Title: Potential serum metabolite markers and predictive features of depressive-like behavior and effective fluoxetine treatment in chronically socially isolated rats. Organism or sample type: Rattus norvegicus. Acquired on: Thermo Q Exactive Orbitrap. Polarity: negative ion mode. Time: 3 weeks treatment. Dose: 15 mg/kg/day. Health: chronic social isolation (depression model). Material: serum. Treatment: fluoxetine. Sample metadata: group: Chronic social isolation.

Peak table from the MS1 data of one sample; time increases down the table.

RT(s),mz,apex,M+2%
837,168.044,3.4e4,-
837,75.527,3.0e4,-
837,152.997,2.2e4,-
837,78.958,2.2e4,-
837,294.069,2.0e4,-
837,414.115,1.8e4,-
837,171.007,1.6e4,-
837,186.924,1.5e4,-
837,197.056,1.1e4,-
837,112.005,1.1e4,-
837,157.038,9.9e3,-
837,188.921,9.8e3,-
837,134.019,7.7e3,-
841,201.039,3.9e5,1
841,89.003,7.4e4,-
841,292.072,6.7e4,-
841,163.909,3.4e4,-
841,204.049,2.6e4,-
841,695.179,2.5e4,-
841,448.031,2.1e4,-
841,402.026,1.6e4,-
841,77.016,1.4e4,-
841,199.023,1.3e4,-
841,739.206,1.2e4,-
841,88.041,1.1e4,-
841,123.903,8.2e3,-
841,352.853,7.8e3,-
841,182.922,7.6e3,-
844,155.875,2.0e5,-
844,438.076,5.1e4,-
844,159.871,3.1e4,-
844,232.094,1.7e4,-
844,506.063,1.7e4,-
844,165.907,1.6e4,-
844,240.947,1.3e4,-
844,261.059,9.4e3,-
844,150.050,8.0e3,-
844,277.054,7.7e3,-
844,139.053,7.6e3,-
847,126.021,2.7e4,-
847,661.306,1.7e4,-
847,550.090,1.5e4,-
847,183.899,9.1e3,-
847,156.006,8.1e3,-
847,119.056,7.7e3,-
847,187.023,7.3e3,-
850,132.869,4.5e5,-
850,135.031,3.4e5,-
850,136.864,1.3e5,-
850,89.047,6.2e4,-
850,152.003,1.9e4,-
850,238.950,1.3e4,-
850,180.880,1.1e4,-
850,180.924,1.0e4,-
850,191.995,8.2e3,-
854,61.988,5.1e5,-
854,124.009,4.8e4,-
854,146.984,4.5e4,-
854,127.016,3.8e4,-
854,195.993,3.1e4,-
854,292.987,2.5e4,-
857,237.056,4.9e4,-
857,129.021,3.4e4,-
857,262.989,2.7e4,-
857,711.830,2.7e4,-
857,306.999,1.1e4,-
857,405.000,8.7e3,-
857,127.005,8.5e3,-
857,428.962,8.3e3,-
860,129.977,7.0e4,-
860,221.013,3.7e4,-
860,269.025,1.4e4,-
860,394.890,1.1e4,-
860,337.013,9.6e3,-
860,282.958,8.2e3,-
864,174.003,3.5e5,-
864,129.057,3.1e5,-
864,86.000,1.9e5,-
864,89.034,5.0e4,-
864,242.052,3.2e4,-
864,77.016,1.1e4,-
864,208.935,1.0e4,-
864,170.945,9.9e3,-
864,152.036,9.3e3,-
864,235.954,8.4e3,-
864,564.332,7.6e3,-
867,227.115,3.2e5,-
867,249.097,3.2e4,-
867,89.008,1.6e4,-
867,324.924,1.3e4,-
867,256.937,9.7e3,-
867,78.919,8.7e3,-
867,136.911,7.8e3,-
870,89.003,6.3e4,-
874,89.040,1.1e4,-
877,146.967,4.1e5,-
877,66.010,7.2e4,-
877,221.974,2.8e4,-
877,112.983,1.7e4,-
880,126.937,3.9e5,-
880,224.078,8.5e4,-
880,214.049,5.7e4,-
880,268.104,4.4e4,-
880,199.979,1.6e4,-
880,217.030,1.4e4,-
880,101.982,1.0e4,-
880,114.029,7.8e3,-
883,132.869,3.7e5,-
883,116.908,1.8e5,-
883,215.033,4.5e4,-
883,129.021,3.0e4,-
883,89.014,2.5e4,-
883,458.236,7.8e3,-
887,315.018,1.6e4,-
887,406.967,1.2e4,-
887,150.948,1.1e4,-
890,258.146,3.2e4,-
890,338.979,1.4e4,-
890,158.001,8.9e3,-
893,201.136,2.8e5,-
893,94.982,1.1e4,-
893,253.119,1.1e4,-
897,270.992,3.3e4,-
897,171.948,3.0e4,-
897,272.959,2.5e4,-
897,148.951,2.0e4,-
897,294.953,1.6e4,-
897,362.941,1.0e4,-
897,274.956,7.4e3,-
900,112.939,2.0e5,-
900,116.908,1.9e5,-
900,120.903,6.3e4,-
900,89.047,5.9e4,-
900,114.934,2.1e4,-
900,175.970,1.5e4,-
900,169.906,1.5e4,-
900,208.961,1.2e4,-
900,126.906,1.1e4,-
900,260.125,7.7e3,-
903,126.937,4.4e5,-
903,73.971,8.4e4,-
903,203.006,7.4e4,-
903,119.948,6.4e4,-
903,157.000,5.4e4,-
903,226.966,4.8e4,19
903,102.990,3.1e4,-
903,131.986,3.0e4,-
903,129.006,1.6e4,-
903,379.997,1.5e4,-
903,205.003,1.3e4,-
903,183.849,1.2e4,-
903,115.022,1.1e4,-
903,238.932,9.8e3,-
903,174.993,7.5e3,-
903,185.846,7.5e3,-
906,130.985,1.9e5,-
906,159.980,1.9e5,4
906,195.089,5.1e4,-
906,172.869,3.2e4,-
906,172.995,3.1e4,-
906,141.869,1.2e4,-
910,274.141,6.7e4,-
910,304.909,1.9e4,-
910,270.011,1.6e4,-
910,135.946,1.5e4,-
910,168.837,1.2e4,-
910,134.037,8.4e3,-
913,101.025,2.9e5,-
913,217.120,6.6e4,-
913,158.986,9.8e3,-
913,302.929,7.5e3,-
916,221.061,7.4e4,-
916,315.167,3.1e4,-
916,223.109,2.7e4,-
916,286.104,1.3e4,-
916,219.995,7.9e3,-
920,247.031,1.7e5,-
920,239.017,5.3e4,-
920,214.132,4.6e4,-
920,254.112,3.2e4,-
920,211.914,2.4e4,-
920,148.981,1.6e4,-
920,171.987,1.0e4,-
923,75.009,4.2e5,-
923,129.057,3.1e5,-
923,118.905,2.0e5,-
923,71.014,1.3e5,-
923,89.003,5.7e4,-
923,283.105,4.7e4,-
923,132.982,3.0e4,-
923,121.945,2.6e4,-
923,89.007,1.9e4,-
923,166.063,1.3e4,-
923,177.013,1.3e4,-
923,141.057,9.6e3,-
923,180.880,8.6e3,-
923,106.006,7.9e3,-
926,187.121,6.7e4,-
926,197.964,3.1e4,-
926,92.929,2.2e4,-
